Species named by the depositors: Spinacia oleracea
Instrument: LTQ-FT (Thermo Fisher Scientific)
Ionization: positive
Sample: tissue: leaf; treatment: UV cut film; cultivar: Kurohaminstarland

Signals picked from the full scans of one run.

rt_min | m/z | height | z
0.40 | 811.923 | 4.6e4 | -
0.88 | 811.922 | 4.2e4 | -
2.17 | 810.417 | 4.8e5 | 2
3.56 | 810.416 | 5.5e5 | 2
3.74 | 810.416 | 4.9e5 | 2
4.95 | 810.416 | 2.6e5 | -
5.17 | 810.416 | 4.1e5 | 2
6.17 | 235.181 | 5.1e4 | -
6.44 | 325.113 | 9.9e5 | 1
6.44 | 381.080 | 3.9e4 | 1
6.44 | 162.556 | 3.8e4 | -
6.56 | 235.165 | 3.5e5 | 1
6.56 | 789.753 | 6.4e4 | -
6.56 | 394.884 | 5.5e4 | -
6.59 | 789.738 | 9.1e4 | -
6.59 | 691.034 | 8.6e4 | -
6.59 | 883.556 | 8.5e4 | -
6.59 | 614.254 | 7.9e4 | -
6.59 | 425.256 | 4.9e4 | -
6.59 | 394.878 | 4.8e4 | -
6.59 | 502.572 | 4.8e4 | -
6.59 | 460.692 | 4.7e4 | -
6.59 | 273.121 | 4.6e4 | -
6.59 | 118.086 | 4.3e4 | -
6.59 | 368.553 | 3.5e4 | -
6.62 | 469.324 | 2.8e6 | 1
6.62 | 352.244 | 2.5e6 | 1
6.62 | 586.403 | 2.2e6 | 1
6.62 | 235.166 | 1.0e6 | 1
6.62 | 789.728 | 1.3e5 | -
6.62 | 879.602 | 1.2e5 | -
6.62 | 507.280 | 1.2e5 | 1
6.62 | 1381.981 | 1.1e5 | -
6.62 | 460.683 | 9.2e4 | -
6.62 | 766.477 | 9.1e4 | -
6.62 | 176.122 | 9.0e4 | -
6.62 | 368.548 | 7.3e4 | -
6.62 | 649.399 | 6.9e4 | -
6.62 | 293.201 | 6.3e4 | -
6.62 | 345.515 | 5.2e4 | -
6.62 | 325.189 | 4.9e4 | -
6.62 | 353.241 | 3.8e4 | -
6.64 | 703.482 | 9.8e5 | 1
6.64 | 235.165 | 8.2e5 | 1
6.64 | 820.561 | 5.1e5 | 1
6.64 | 937.641 | 2.8e5 | 1
6.64 | 691.009 | 1.4e5 | -
6.64 | 614.232 | 1.2e5 | -
6.64 | 1105.598 | 8.7e4 | -
6.64 | 921.338 | 8.1e4 | -
6.64 | 394.868 | 7.4e4 | -
6.64 | 460.676 | 6.9e4 | -
6.64 | 394.862 | 5.5e4 | -
6.64 | 368.543 | 5.1e4 | -
6.64 | 425.236 | 3.6e4 | -
6.67 | 552.811 | 1.1e5 | -
6.67 | 502.557 | 7.7e4 | -
6.67 | 425.242 | 6.5e4 | -
6.67 | 552.837 | 4.8e4 | -
6.67 | 1105.650 | 3.5e4 | -
6.70 | 417.161 | 2.5e5 | -
6.70 | 871.269 | 6.3e4 | -
6.73 | 455.117 | 1.9e5 | -
6.73 | 759.278 | 8.6e4 | -
6.73 | 552.826 | 4.6e4 | -
6.73 | 434.187 | 4.1e4 | -
6.73 | 797.233 | 4.1e4 | -
6.76 | 685.240 | 1.1e5 | -
6.76 | 723.196 | 7.5e4 | -
6.76 | 381.080 | 7.0e4 | -
6.76 | 325.113 | 4.7e4 | -
6.82 | 810.416 | 6.9e4 | 2
6.89 | 430.192 | 5.9e4 | -
6.89 | 353.085 | 3.9e4 | -
6.92 | 233.150 | 3.2e4 | -
6.94 | 370.171 | 1.8e5 | -
6.94 | 427.095 | 1.2e5 | -
6.94 | 293.064 | 8.1e4 | -
6.94 | 547.164 | 5.9e4 | -
6.97 | 635.180 | 4.9e4 | -
6.97 | 255.108 | 4.7e4 | -
7.00 | 723.197 | 1.8e5 | 1
7.00 | 458.187 | 1.6e5 | 1
7.00 | 1065.314 | 5.4e4 | 1
7.00 | 800.304 | 4.9e4 | -
7.03 | 235.181 | 3.4e4 | -
7.09 | 325.113 | 4.8e5 | 1
7.09 | 381.080 | 1.5e5 | 1
7.09 | 360.150 | 7.4e4 | -
7.09 | 1198.418 | 3.3e4 | 2
7.12 | 649.220 | 1.0e5 | 1
7.12 | 487.166 | 4.9e4 | 1
7.16 | 1369.476 | 5.6e4 | 1
7.16 | 523.188 | 3.3e4 | -
7.19 | 1027.357 | 8.4e4 | -
7.22 | 702.268 | 7.1e4 | 1
7.22 | 1065.314 | 4.7e4 | -
7.28 | 685.241 | 3.3e5 | 1
7.28 | 343.124 | 2.0e5 | 1
7.28 | 287.124 | 1.8e5 | -
